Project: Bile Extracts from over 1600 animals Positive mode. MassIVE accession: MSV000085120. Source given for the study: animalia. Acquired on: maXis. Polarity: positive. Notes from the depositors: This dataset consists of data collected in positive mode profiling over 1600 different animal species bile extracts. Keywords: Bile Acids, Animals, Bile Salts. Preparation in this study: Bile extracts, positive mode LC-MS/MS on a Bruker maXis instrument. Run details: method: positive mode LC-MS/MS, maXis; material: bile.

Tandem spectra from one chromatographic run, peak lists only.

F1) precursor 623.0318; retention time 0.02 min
204.975 <4.5%>
269.937 <4.6%>
289.946 <5.5%>
291.938 <4.3%>
331.956 <8.2%>
351.961 <9.4%>
352.952 <5.2%>
353.957 <5.4%>
393.973 <23.3%>
395.966 <4.1%>
413.975 <15.4%>
415.969 <13.7%>
455.991 <21.5%>
457.984 <7.9%>
475.994 <24.0%>
477.991 <35.6%>
478.989 <4.3%>
540.008 <100.0%>
541.013 <11.5%>
558.020 <29.7%>
559.016 <5.6%>
623.034 <89.3%>

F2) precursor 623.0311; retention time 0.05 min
125.986 <4.6%>
269.936 <5.0%>
287.946 <4.9%>
289.944 <5.7%>
309.947 <5.2%>
329.954 <4.4%>
331.955 <11.3%>
351.960 <9.9%>
353.953 <4.7%>
393.972 <20.8%>
395.970 <4.5%>
413.975 <15.2%>
415.975 <12.2%>
455.985 <17.6%>
457.985 <7.8%>
475.995 <22.0%>
477.989 <35.7%>
478.988 <4.5%>
540.006 <95.8%>
541.003 <14.2%>
558.016 <34.1%>
623.033 <100.0%>

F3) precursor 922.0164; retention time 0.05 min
375.121 <3.7%>
565.947 <3.9%>
644.025 <3.5%>
677.962 <4.2%>
789.987 <4.3%>
922.019 <100.0%>

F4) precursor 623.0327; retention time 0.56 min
289.939 <7.3%>
290.929 <4.8%>
309.952 <4.8%>
331.954 <13.3%>
333.948 <4.4%>
351.960 <8.9%>
353.956 <4.8%>
373.967 <4.5%>
391.973 <4.8%>
393.969 <22.2%>
395.966 <4.3%>
413.980 <15.8%>
415.972 <15.4%>
455.987 <19.5%>
457.983 <6.2%>
475.993 <19.8%>
477.988 <33.8%>
478.995 <4.8%>
540.006 <98.8%>
541.014 <11.1%>
558.016 <31.3%>
623.032 <100.0%>

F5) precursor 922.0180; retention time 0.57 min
309.975 <2.8%>
422.897 <2.6%>
789.787 <3.0%>
790.013 <2.9%>
922.010 <100.0%>

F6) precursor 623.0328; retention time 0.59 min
269.939 <4.7%>
287.943 <4.3%>
289.941 <7.0%>
290.928 <4.6%>
331.953 <12.2%>
351.960 <6.8%>
373.961 <4.6%>
391.973 <4.4%>
393.967 <24.2%>
395.961 <4.9%>
413.975 <14.5%>
415.972 <11.3%>
455.988 <18.2%>
457.985 <6.2%>
475.996 <23.0%>
477.989 <41.7%>
478.991 <5.2%>
540.006 <100.0%>
541.009 <11.7%>
558.019 <36.1%>
559.028 <4.7%>
623.033 <87.4%>

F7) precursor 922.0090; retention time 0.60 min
135.002 <3.3%>
922.008 <100.0%>

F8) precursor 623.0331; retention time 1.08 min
287.947 <5.6%>
289.940 <5.9%>
309.950 <4.9%>
329.958 <5.0%>
331.953 <9.7%>
351.960 <8.5%>
353.957 <5.2%>
373.967 <4.6%>
393.971 <22.1%>
395.967 <4.4%>
413.973 <13.4%>
415.971 <11.7%>
455.983 <16.7%>
457.990 <5.1%>
475.992 <20.3%>
477.990 <35.5%>
478.994 <5.9%>
540.006 <100.0%>
541.012 <8.9%>
558.016 <29.0%>
559.015 <4.5%>
623.031 <90.5%>

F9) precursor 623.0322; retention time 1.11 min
287.943 <4.4%>
289.942 <8.7%>
290.929 <4.6%>
311.945 <5.1%>
329.954 <4.2%>
331.952 <10.9%>
351.960 <7.1%>
353.957 <3.9%>
373.959 <3.9%>
393.969 <24.5%>
395.965 <4.0%>
413.976 <14.4%>
415.970 <13.8%>
455.989 <20.0%>
457.988 <5.9%>
475.993 <23.0%>
477.988 <39.7%>
478.989 <5.3%>
540.006 <100.0%>
541.010 <13.6%>
558.017 <31.5%>
623.033 <97.0%>

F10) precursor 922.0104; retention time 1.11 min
644.019 <4.7%>
698.012 <3.6%>
789.991 <4.0%>
922.011 <100.0%>

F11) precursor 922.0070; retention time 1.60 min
243.880 <3.9%>
622.036 <6.3%>
643.955 <3.2%>
922.012 <100.0%>

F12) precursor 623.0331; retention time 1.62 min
125.990 <4.1%>
269.937 <5.8%>
287.946 <6.0%>
289.939 <6.6%>
291.935 <4.6%>
329.955 <4.4%>
331.953 <12.1%>
333.945 <4.4%>
351.960 <9.4%>
373.964 <4.1%>
393.969 <21.9%>
395.963 <4.9%>
413.972 <16.6%>
415.974 <14.3%>
455.988 <18.6%>
457.984 <5.8%>
475.992 <20.3%>
477.990 <37.6%>
540.004 <100.0%>
541.004 <10.3%>
558.017 <34.6%>
623.030 <92.5%>

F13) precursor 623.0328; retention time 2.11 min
269.936 <4.3%>
289.942 <5.1%>
291.933 <4.7%>
331.951 <12.3%>
333.953 <3.6%>
351.959 <6.9%>
373.961 <3.7%>
393.972 <23.8%>
395.969 <4.9%>
413.974 <14.6%>
415.972 <13.0%>
416.960 <5.2%>
455.987 <21.3%>
457.984 <6.5%>
475.995 <23.2%>
477.989 <40.0%>
478.979 <4.1%>
540.006 <98.3%>
541.009 <10.8%>
558.019 <29.6%>
559.017 <4.5%>
623.033 <100.0%>

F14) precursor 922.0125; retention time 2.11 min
421.242 <3.7%>
492.190 <3.1%>
494.879 <3.2%>
687.388 <3.2%>
922.014 <100.0%>

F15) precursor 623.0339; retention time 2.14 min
125.988 <4.2%>
289.941 <5.5%>
290.923 <4.4%>
291.938 <5.1%>
331.952 <9.9%>
351.961 <11.2%>
353.951 <4.7%>
373.963 <5.1%>
393.969 <17.9%>
395.970 <4.9%>
413.973 <14.8%>
415.973 <14.5%>
455.986 <16.4%>
457.987 <5.1%>
475.992 <18.5%>
477.989 <38.3%>
478.983 <5.7%>
540.006 <93.3%>
541.009 <12.8%>
558.017 <31.0%>
559.011 <4.5%>
623.034 <100.0%>

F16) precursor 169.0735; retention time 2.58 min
106.969 <3.4%>
109.074 <2.6%>
115.051 <11.5%>
118.977 <2.4%>
141.058 <3.4%>
142.066 <3.6%>
169.073 <100.0%>

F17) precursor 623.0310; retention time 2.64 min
125.985 <5.1%>
245.932 <4.3%>
287.949 <4.9%>
289.942 <5.4%>
291.943 <5.7%>
331.955 <9.5%>
351.962 <8.7%>
353.959 <4.9%>
373.969 <5.2%>
393.969 <19.6%>
413.975 <14.4%>
415.970 <15.3%>
455.990 <19.9%>
457.984 <6.9%>
475.993 <22.5%>
477.988 <43.5%>
478.983 <5.4%>
540.007 <100.0%>
541.006 <10.4%>
558.016 <29.1%>
559.021 <5.5%>
623.032 <98.2%>

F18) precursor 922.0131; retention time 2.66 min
226.024 <4.3%>
301.071 <100.0%>
302.081 <15.3%>
303.068 <8.2%>
922.013 <48.1%>

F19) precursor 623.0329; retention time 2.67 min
125.986 <6.3%>
269.933 <3.8%>
287.948 <3.9%>
289.943 <5.1%>
290.928 <4.9%>
329.959 <3.8%>
331.955 <13.2%>
351.960 <9.4%>
353.952 <5.5%>
393.970 <22.5%>
413.981 <12.7%>
415.970 <15.2%>
455.990 <20.5%>
457.979 <5.5%>
475.995 <21.3%>
477.991 <39.4%>
478.978 <4.3%>
540.007 <100.0%>
541.009 <10.6%>
558.018 <31.2%>
559.020 <4.2%>
623.033 <97.5%>

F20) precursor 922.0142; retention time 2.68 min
301.071 <100.0%>
302.072 <18.4%>
303.067 <8.5%>
922.020 <69.1%>

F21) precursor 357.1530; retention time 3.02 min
96.036 <5.6%>
98.978 <6.2%>
106.013 <8.3%>
106.024 <9.4%>
124.036 <21.1%>
141.045 <4.7%>
189.100 <100.0%>
190.099 <10.8%>
201.125 <6.4%>
205.010 <5.4%>
250.095 <4.7%>
271.069 <4.7%>
319.178 <5.0%>
334.149 <4.9%>

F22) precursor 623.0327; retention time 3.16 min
269.938 <4.9%>
287.947 <6.3%>
289.938 <4.7%>
329.960 <5.1%>
331.954 <15.8%>
333.946 <6.3%>
351.959 <9.0%>
353.949 <5.4%>
373.965 <4.9%>
393.971 <22.7%>
395.968 <5.8%>
413.976 <12.7%>
415.970 <14.4%>
455.986 <20.9%>
457.987 <6.0%>
475.991 <21.4%>
477.990 <36.5%>
478.986 <6.5%>
540.008 <100.0%>
541.004 <13.2%>
558.019 <27.0%>
623.033 <99.8%>

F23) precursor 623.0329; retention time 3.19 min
287.947 <5.0%>
289.940 <5.7%>
290.932 <4.5%>
291.938 <4.2%>
329.953 <4.1%>
331.952 <10.7%>
333.952 <4.0%>
351.957 <10.8%>
352.947 <4.1%>
393.972 <21.8%>
395.970 <4.0%>
413.978 <9.6%>
415.971 <15.1%>
455.985 <16.4%>
457.976 <5.7%>
475.994 <21.4%>
477.988 <39.3%>
478.981 <5.2%>
540.005 <100.0%>
541.010 <13.6%>
558.017 <34.4%>
623.033 <98.0%>

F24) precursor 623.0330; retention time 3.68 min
287.946 <7.0%>
289.944 <5.8%>
290.921 <3.9%>
329.958 <5.7%>
331.953 <10.8%>
332.939 <4.1%>
351.955 <6.4%>
393.970 <22.5%>
395.962 <4.0%>
413.973 <13.7%>
415.972 <13.5%>
455.989 <21.4%>
457.978 <5.4%>
475.994 <22.7%>
477.989 <38.1%>
478.964 <3.9%>
478.989 <4.2%>
540.006 <94.6%>
541.014 <13.1%>
558.013 <31.2%>
559.022 <5.9%>
623.033 <100.0%>

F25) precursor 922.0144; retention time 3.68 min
175.001 <3.5%>
297.167 <3.4%>
378.309 <3.9%>
922.016 <100.0%>

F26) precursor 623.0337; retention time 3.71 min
269.933 <6.3%>
289.943 <5.9%>
290.927 <4.5%>
291.939 <5.9%>
329.954 <4.0%>
331.954 <8.5%>
333.951 <4.0%>
351.958 <11.3%>
353.950 <8.6%>
393.970 <23.8%>
413.973 <17.7%>
415.971 <15.7%>
455.989 <23.7%>
457.983 <7.6%>
475.994 <23.2%>
477.989 <44.0%>
478.991 <5.4%>
540.006 <91.1%>
541.008 <11.3%>
558.017 <31.6%>
559.028 <4.2%>
623.032 <100.0%>

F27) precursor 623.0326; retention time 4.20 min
125.987 <4.7%>
269.930 <4.6%>
287.945 <6.5%>
289.940 <7.9%>
290.927 <4.9%>
309.949 <4.7%>
331.954 <11.4%>
333.950 <5.6%>
351.960 <8.8%>
353.953 <4.8%>
393.973 <21.6%>
395.962 <5.8%>
413.974 <18.1%>
415.973 <15.3%>
455.988 <20.4%>
457.982 <5.1%>
475.993 <20.5%>
477.990 <37.0%>
540.009 <100.0%>
541.001 <12.0%>
558.012 <32.4%>
623.031 <90.0%>

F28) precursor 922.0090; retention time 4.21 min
558.234 <3.5%>
566.979 <4.7%>
644.002 <3.6%>
790.975 <3.9%>
922.010 <100.0%>

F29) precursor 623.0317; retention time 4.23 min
287.943 <4.1%>
289.946 <5.4%>
290.930 <5.1%>
311.950 <4.8%>
329.951 <4.7%>
331.953 <12.6%>
351.952 <9.9%>
353.953 <4.7%>
373.970 <4.7%>
393.970 <21.8%>
395.967 <4.4%>
413.974 <14.3%>
415.969 <12.5%>
455.987 <17.7%>
457.980 <5.3%>
475.996 <22.2%>
477.991 <36.6%>
478.987 <6.5%>
540.007 <100.0%>
541.008 <13.6%>
558.015 <36.6%>
623.033 <92.0%>

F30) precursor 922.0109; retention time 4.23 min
129.047 <3.9%>
542.246 <5.3%>
789.992 <3.7%>
922.010 <100.0%>

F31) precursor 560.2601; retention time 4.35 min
111.073 <4.0%>
271.183 <3.1%>
279.168 <2.9%>
524.211 <5.2%>
560.266 <100.0%>

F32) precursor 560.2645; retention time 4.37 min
152.062 <2.3%>
163.148 <2.1%>
164.918 <2.2%>
169.985 <2.5%>
195.993 <2.0%>
425.679 <2.3%>
524.240 <3.4%>
558.239 <4.4%>
560.264 <100.0%>

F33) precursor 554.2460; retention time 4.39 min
148.000 <21.2%>
170.100 <5.6%>
199.986 <5.8%>
355.080 <5.8%>
473.333 <5.4%>
484.210 <9.5%>
500.169 <6.4%>
518.188 <14.6%>
518.230 <15.7%>
519.243 <5.8%>
536.211 <9.6%>
554.251 <100.0%>

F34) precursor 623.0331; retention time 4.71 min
287.946 <4.5%>
289.942 <6.5%>
290.926 <4.3%>
291.941 <4.0%>
331.952 <14.0%>
333.944 <3.6%>
351.961 <8.1%>
353.958 <5.2%>
393.969 <21.7%>
395.964 <4.6%>
413.976 <15.2%>
415.972 <13.0%>
455.988 <17.3%>
457.982 <7.0%>
475.993 <22.1%>
477.990 <37.6%>
478.990 <4.3%>
540.007 <97.1%>
541.006 <10.0%>
558.017 <33.0%>
559.024 <3.9%>
623.032 <100.0%>

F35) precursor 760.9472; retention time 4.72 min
148.001 <3.0%>
339.275 <3.4%>
464.281 <100.0%>
465.284 <32.7%>
466.284 <6.6%>
482.291 <13.5%>
483.294 <6.6%>
486.265 <27.2%>
487.268 <5.1%>
504.276 <29.4%>
505.224 <4.0%>
505.272 <7.1%>
506.278 <4.1%>
522.283 <60.1%>
523.285 <15.7%>
524.297 <4.3%>

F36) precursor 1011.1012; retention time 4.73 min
462.265 <3.3%>
464.189 <6.6%>
464.283 <100.0%>
465.289 <18.2%>
466.282 <12.3%>
482.296 <33.3%>
483.293 <12.5%>
484.289 <5.9%>
486.269 <4.9%>
500.307 <20.7%>
501.310 <4.2%>
504.270 <10.1%>
522.286 <82.1%>
523.292 <23.5%>
524.279 <9.6%>
999.567 <5.5%>
999.617 <6.3%>
1000.598 <3.7%>

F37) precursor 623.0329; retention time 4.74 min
269.939 <4.9%>
289.943 <5.7%>
329.957 <4.9%>
331.955 <13.8%>
333.942 <5.2%>
351.962 <10.9%>
353.952 <6.6%>
373.962 <5.2%>
393.967 <22.3%>
395.966 <4.5%>
411.978 <4.4%>
413.977 <14.7%>
415.974 <16.0%>
455.987 <20.7%>
457.980 <6.5%>
475.994 <23.4%>
477.991 <40.0%>
478.995 <5.6%>
540.005 <100.0%>
541.005 <11.6%>
558.019 <30.8%>
623.033 <84.6%>

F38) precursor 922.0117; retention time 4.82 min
305.165 <4.6%>
345.013 <4.7%>
544.269 <21.1%>
654.170 <4.2%>
660.180 <4.1%>
859.848 <4.9%>
922.014 <100.0%>

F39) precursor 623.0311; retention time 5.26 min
125.984 <5.0%>
287.945 <5.5%>
289.941 <7.9%>
290.928 <5.0%>
329.959 <5.1%>
331.953 <14.7%>
333.944 <5.5%>
351.958 <12.5%>
352.945 <5.2%>
393.970 <26.5%>
395.968 <5.3%>
413.981 <14.6%>
415.971 <15.3%>
455.988 <25.3%>
457.981 <6.1%>
475.990 <20.3%>
477.988 <41.5%>
478.984 <7.0%>
540.007 <100.0%>
541.008 <11.9%>
558.016 <36.0%>
623.031 <89.6%>

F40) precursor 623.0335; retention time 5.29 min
269.933 <4.6%>
287.947 <5.4%>
289.940 <10.7%>
290.925 <5.7%>
329.958 <5.0%>
331.952 <10.2%>
333.951 <5.3%>
351.962 <10.3%>
373.966 <5.9%>
393.971 <27.8%>
395.963 <4.5%>
413.973 <13.9%>
415.970 <12.6%>
455.990 <24.2%>
457.976 <9.3%>
475.996 <22.3%>
477.992 <32.7%>
478.978 <4.5%>
540.005 <100.0%>
541.008 <12.7%>
558.017 <31.8%>
623.030 <92.7%>

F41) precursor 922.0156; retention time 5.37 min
129.075 <5.8%>
226.950 <6.6%>
240.036 <5.6%>
481.182 <5.3%>
528.255 <7.1%>
552.953 <5.1%>
868.394 <5.1%>
922.017 <100.0%>

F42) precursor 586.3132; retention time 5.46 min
331.947 <4.3%>
548.293 <4.5%>
559.029 <3.6%>
584.305 <19.7%>
586.315 <100.0%>

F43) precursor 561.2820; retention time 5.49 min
126.021 <5.9%>
142.934 <100.0%>
148.000 <40.6%>
159.114 <9.0%>
160.944 <7.2%>
163.128 <5.0%>
173.095 <5.5%>
215.189 <6.5%>
314.136 <5.2%>
340.935 <5.2%>
378.173 <5.8%>
416.163 <6.7%>
441.313 <6.6%>
441.348 <5.3%>
506.290 <5.8%>
506.324 <6.1%>
526.187 <5.1%>
526.301 <10.2%>
528.307 <29.2%>
529.309 <5.2%>
546.323 <5.2%>
561.281 <60.7%>

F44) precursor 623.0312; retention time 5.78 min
125.989 <5.4%>
287.935 <5.2%>
289.942 <7.5%>
309.952 <4.9%>
311.946 <4.9%>
331.952 <13.4%>
351.953 <6.6%>
352.953 <6.6%>
393.970 <24.3%>
395.961 <6.3%>
411.969 <6.3%>
413.975 <16.3%>
415.966 <11.6%>
416.960 <5.0%>
455.990 <24.5%>
457.980 <9.9%>
475.993 <29.6%>
477.989 <30.5%>
540.006 <100.0%>
541.012 <15.4%>
558.014 <26.7%>
623.030 <82.3%>

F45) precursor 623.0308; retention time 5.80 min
125.987 <8.7%>
248.978 <6.5%>
269.940 <7.3%>
287.948 <7.1%>
289.942 <8.1%>
291.942 <6.7%>
331.949 <14.4%>
349.967 <7.3%>
351.959 <12.7%>
353.959 <8.1%>
373.962 <7.4%>
393.967 <24.8%>
413.977 <16.9%>
415.971 <17.3%>
455.985 <33.0%>
457.979 <6.5%>
475.996 <21.6%>
477.989 <49.9%>
540.005 <100.0%>
541.004 <14.1%>
558.013 <37.3%>
623.033 <96.4%>

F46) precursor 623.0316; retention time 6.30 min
287.944 <6.1%>
289.941 <7.4%>
291.938 <6.3%>
329.959 <6.2%>
331.950 <16.7%>
333.949 <8.0%>
349.963 <6.5%>
351.966 <7.4%>
354.939 <5.3%>
393.976 <29.3%>
413.975 <15.5%>
415.971 <16.5%>
455.989 <19.5%>
457.985 <6.7%>
475.999 <20.0%>
477.988 <34.6%>
478.981 <6.3%>
540.005 <100.0%>
541.010 <15.1%>
558.019 <35.5%>
559.024 <5.6%>
623.028 <90.4%>

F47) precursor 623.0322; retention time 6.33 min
204.970 <5.2%>
245.939 <6.3%>
269.939 <5.8%>
287.941 <5.0%>
289.947 <7.3%>
329.950 <4.8%>
331.943 <7.5%>
351.955 <10.5%>
353.958 <5.7%>
393.970 <29.8%>
413.975 <11.3%>
415.973 <12.8%>
455.990 <15.3%>
457.983 <4.9%>
475.994 <18.9%>
477.917 <5.3%>
477.986 <38.8%>
539.910 <5.5%>
540.002 <100.0%>
541.003 <9.5%>
558.015 <32.4%>
623.029 <75.1%>

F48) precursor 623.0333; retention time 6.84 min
125.986 <5.5%>
247.932 <5.8%>
274.934 <6.1%>
289.945 <7.6%>
291.932 <5.9%>
331.951 <18.6%>
333.954 <5.8%>
349.960 <5.9%>
351.959 <12.7%>
353.949 <6.0%>
393.966 <20.2%>
413.979 <13.6%>
415.972 <16.5%>
455.986 <23.7%>
457.979 <8.1%>
475.993 <21.6%>
477.988 <47.0%>
540.001 <100.0%>
541.021 <10.8%>
558.014 <35.8%>
559.016 <7.0%>
623.028 <82.7%>

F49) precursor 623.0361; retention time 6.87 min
287.949 <5.0%>
289.943 <6.1%>
291.939 <5.5%>
329.956 <5.6%>
331.955 <11.2%>
333.941 <5.0%>
351.957 <9.6%>
353.952 <6.7%>
371.969 <5.1%>
393.963 <26.7%>
395.965 <5.5%>
413.971 <20.6%>
415.976 <19.6%>
455.987 <19.3%>
457.976 <5.8%>
475.992 <23.3%>
477.990 <38.9%>
478.950 <4.9%>
540.008 <100.0%>
541.005 <11.4%>
558.020 <30.0%>
623.037 <94.7%>

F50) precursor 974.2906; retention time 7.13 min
124.963 <4.2%>
135.000 <4.6%>
184.080 <6.3%>
216.913 <4.6%>
353.175 <9.4%>
353.263 <100.0%>
354.228 <5.8%>
354.272 <16.6%>
644.011 <40.9%>
645.007 <5.1%>
652.611 <7.4%>
835.664 <6.2%>

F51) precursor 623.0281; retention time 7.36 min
269.938 <6.2%>
290.918 <6.1%>
311.939 <6.1%>
329.959 <7.9%>
331.950 <15.0%>
333.950 <6.3%>
349.961 <6.2%>
351.953 <10.9%>
353.953 <6.1%>
373.967 <11.3%>
393.930 <7.7%>
393.970 <35.9%>
413.979 <14.6%>
415.971 <17.9%>
455.987 <20.7%>
457.979 <7.2%>
475.992 <28.7%>
477.987 <43.0%>
540.008 <87.2%>
541.016 <15.1%>
558.015 <39.9%>
623.033 <100.0%>

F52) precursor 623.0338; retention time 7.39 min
289.939 <10.6%>
290.927 <5.4%>
331.954 <11.9%>
351.961 <15.9%>
352.945 <7.3%>
353.938 <6.4%>
393.971 <31.8%>
395.959 <8.8%>
413.974 <15.7%>
415.972 <19.2%>
416.955 <5.2%>
455.985 <18.4%>
457.988 <10.7%>
475.930 <7.2%>
475.997 <21.8%>
477.989 <39.8%>
478.971 <8.4%>
540.008 <100.0%>
541.016 <14.4%>
558.014 <31.6%>
559.025 <5.2%>
623.031 <88.1%>

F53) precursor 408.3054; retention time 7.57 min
124.992 <10.1%>
125.015 <5.7%>
134.993 <12.9%>
150.066 <4.7%>
184.021 <4.8%>
184.070 <100.0%>
185.077 <8.7%>
189.150 <5.3%>
250.157 <4.6%>
250.177 <5.7%>
264.262 <44.9%>
266.176 <5.7%>
266.269 <5.0%>

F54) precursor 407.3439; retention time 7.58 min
96.048 <4.6%>
124.996 <10.8%>
178.103 <4.5%>
184.068 <100.0%>
185.071 <10.2%>
250.183 <7.4%>
264.266 <51.5%>
265.272 <18.1%>
266.268 <5.9%>
405.159 <4.8%>

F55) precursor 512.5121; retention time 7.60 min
95.084 <3.9%>
126.974 <3.8%>
256.195 <6.0%>
256.260 <100.0%>
257.245 <12.2%>
257.259 <15.7%>
258.276 <7.9%>
274.274 <14.5%>
283.180 <3.7%>
283.260 <82.0%>
284.263 <18.1%>
311.283 <4.5%>
512.506 <45.4%>

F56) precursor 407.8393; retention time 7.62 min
124.997 <3.7%>
135.002 <4.0%>
184.070 <100.0%>
185.052 <4.7%>
264.265 <41.6%>
265.271 <10.7%>
266.159 <4.5%>
339.219 <7.7%>
360.845 <4.2%>

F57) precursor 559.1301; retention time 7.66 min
226.951 <2.9%>
264.980 <2.4%>
287.011 <2.6%>
299.131 <2.4%>
301.060 <3.1%>
559.134 <100.0%>

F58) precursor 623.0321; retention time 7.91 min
289.939 <14.0%>
291.910 <7.2%>
329.960 <8.7%>
331.954 <17.0%>
351.956 <14.4%>
353.946 <9.8%>
373.963 <9.8%>
393.966 <38.5%>
411.979 <7.3%>
413.982 <21.7%>
415.964 <19.0%>
455.985 <22.2%>
457.973 <9.6%>
475.982 <18.9%>
477.991 <49.5%>
478.981 <7.8%>
539.911 <11.0%>
540.006 <100.0%>
540.976 <7.1%>
541.016 <14.4%>
558.023 <40.7%>
623.035 <98.1%>

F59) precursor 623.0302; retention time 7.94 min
167.999 <13.4%>
248.979 <11.9%>
289.943 <18.0%>
331.959 <15.4%>
351.939 <10.3%>
351.962 <10.5%>
352.938 <10.5%>
393.971 <25.7%>
413.969 <23.5%>
415.975 <21.6%>
455.991 <24.5%>
457.987 <11.6%>
475.990 <21.7%>
477.990 <63.5%>
478.998 <9.0%>
494.010 <8.6%>
539.819 <9.4%>
540.005 <100.0%>
540.995 <14.4%>
558.011 <39.7%>
559.030 <8.7%>
623.027 <91.7%>

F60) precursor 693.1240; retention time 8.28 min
158.956 <11.4%>
160.028 <5.9%>
200.950 <12.2%>
216.926 <15.8%>
218.913 <6.3%>
226.946 <22.0%>
252.866 <5.5%>
284.844 <6.9%>
352.883 <6.3%>
352.914 <5.8%>
360.321 <100.0%>
361.326 <6.5%>
420.876 <6.2%>
650.989 <5.6%>
693.130 <18.9%>

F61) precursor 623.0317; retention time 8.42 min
200.948 <10.4%>
216.914 <10.2%>
216.937 <8.4%>
226.947 <21.9%>
245.929 <12.6%>
247.927 <10.4%>
289.951 <9.9%>
331.953 <17.1%>
351.955 <9.5%>
353.954 <8.9%>
393.966 <27.8%>
413.971 <18.5%>
415.925 <8.9%>
415.975 <19.8%>
455.961 <10.1%>
455.996 <27.7%>
475.993 <23.3%>
477.988 <41.5%>
540.005 <75.1%>
541.006 <24.4%>
558.017 <31.6%>
623.031 <100.0%>

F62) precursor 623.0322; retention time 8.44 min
216.922 <12.4%>
226.954 <18.7%>
265.944 <10.7%>
274.928 <10.6%>
287.946 <14.7%>
289.949 <15.6%>
290.916 <12.4%>
291.927 <9.8%>
331.957 <11.2%>
351.955 <23.9%>
371.968 <11.1%>
393.965 <27.2%>
413.971 <17.3%>
415.968 <24.1%>
455.995 <28.7%>
457.977 <14.2%>
475.986 <23.4%>
477.992 <61.5%>
540.006 <92.4%>
541.012 <15.0%>
558.018 <26.2%>
623.033 <100.0%>

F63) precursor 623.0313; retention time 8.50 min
158.964 <11.8%>
200.946 <9.3%>
216.921 <15.3%>
226.946 <21.3%>
269.934 <11.0%>
289.944 <11.2%>
331.950 <17.2%>
393.970 <42.0%>
395.983 <10.6%>
413.979 <32.3%>
415.965 <21.9%>
455.991 <28.4%>
457.986 <17.4%>
475.962 <13.3%>
475.998 <25.4%>
477.993 <24.6%>
539.870 <12.0%>
540.007 <100.0%>
541.010 <14.2%>
557.966 <20.4%>
558.017 <31.5%>
623.027 <90.9%>
